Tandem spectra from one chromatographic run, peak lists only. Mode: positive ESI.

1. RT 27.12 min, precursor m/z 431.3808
m/e | RA
98.9837 | 100
149.0438 | 21
151.0409 | 6
167.0542 | 8
208.9517 | 13
210.9483 | 7
311.2922 | 32
312.2959 | 53
326.9811 | 5
342.0139 | 4
343.0138 | 18
359.0269 | 9
360.0268 | 8
361.0237 | 57

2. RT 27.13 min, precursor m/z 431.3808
m/e | RA
163.1657 | 15
173.0728 | 22
175.1643 | 8
181.1079 | 11
193.1812 | 9
198.1319 | 12
209.0895 | 13
227.1362 | 18
228.1839 | 59
244.1067 | 100
311.2715 | 14
312.3311 | 21
318.8734 | 13
320.8863 | 24
341.0822 | 8
342.0333 | 10
342.9897 | 60
343.9335 | 9

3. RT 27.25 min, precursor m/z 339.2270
m/e | RA
95.0802 | 4
97.0653 | 5
123.0374 | 5
137.0533 | 6
171.1313 | 5
209.2463 | 4
247.2939 | 4
265.2162 | 16
279.0896 | 25
280.1568 | 8
281.1118 | 7
283.2391 | 10
293.3063 | 8
294.3087 | 34
297.1299 | 5
303.2622 | 10
321.1673 | 100
322.3181 | 28

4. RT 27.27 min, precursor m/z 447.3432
m/e | RA
141.0478 | 40
148.9923 | 15
289.0483 | 100
294.2790 | 18
307.1671 | 35
333.2716 | 4
343.2619 | 4
369.3965 | 4
373.1758 | 6
387.4207 | 9
391.1350 | 6
403.0634 | 7
411.3546 | 8
429.2594 | 38
430.3890 | 35
431.0715 | 71
431.8786 | 8

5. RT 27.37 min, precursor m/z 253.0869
m/e | RA
98.1373 | 5
138.0469 | 31
139.0428 | 5
178.0650 | 20
193.0836 | 5
195.1095 | 9
196.1288 | 67
211.0452 | 25
217.1932 | 8
235.1368 | 100
236.0984 | 46

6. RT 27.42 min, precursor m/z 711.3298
m/e | RA
369.2115 | 24
384.8220 | 20
455.2770 | 28
493.2076 | 26
523.5545 | 25
544.3627 | 28
587.4712 | 33
613.4729 | 22
632.6440 | 23
653.2825 | 63
654.1609 | 36
667.3411 | 23
669.4102 | 32
693.4078 | 100
694.5446 | 54
695.9991 | 22
696.7295 | 35
711.3228 | 69

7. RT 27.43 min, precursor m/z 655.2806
m/e | RA
329.0955 | 5
330.0987 | 7
331.0916 | 7
410.0627 | 5
411.0612 | 9
542.1578 | 16
543.1547 | 51
598.2185 | 13
599.2177 | 100
655.2809 | 44

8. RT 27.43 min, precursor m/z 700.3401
m/e | RA
146.9814 | 4
184.0723 | 17
330.0998 | 4
337.2722 | 4
411.0554 | 4
542.1566 | 12
543.1541 | 32
598.2177 | 23
599.2190 | 100
654.2792 | 5
655.2812 | 98

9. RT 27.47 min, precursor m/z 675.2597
m/e | RA
407.0951 | 100
408.0686 | 13

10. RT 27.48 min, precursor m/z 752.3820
m/e | RA
100.1116 | 100
146.9808 | 6
184.0720 | 33

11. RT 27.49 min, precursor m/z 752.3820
m/e | RA
184.1883 | 32
361.2809 | 11
364.2435 | 51
389.4111 | 43
392.2383 | 71
440.2796 | 10
454.3978 | 24
567.5521 | 14
603.3683 | 14
611.4067 | 62
653.2349 | 100
654.4686 | 14
693.4816 | 74
707.4619 | 11
710.3942 | 34
722.1211 | 10
734.5479 | 72
735.4615 | 13

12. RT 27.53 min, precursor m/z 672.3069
m/e | RA
531.4900 | 13
654.7164 | 13
655.3688 | 100

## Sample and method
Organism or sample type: Mus musculus
This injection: material: lung; method: LC-MS/MS lipidomics, HSS T3 column, Velos Orbitrap, positive mode; strain: C57BL/6J
Title: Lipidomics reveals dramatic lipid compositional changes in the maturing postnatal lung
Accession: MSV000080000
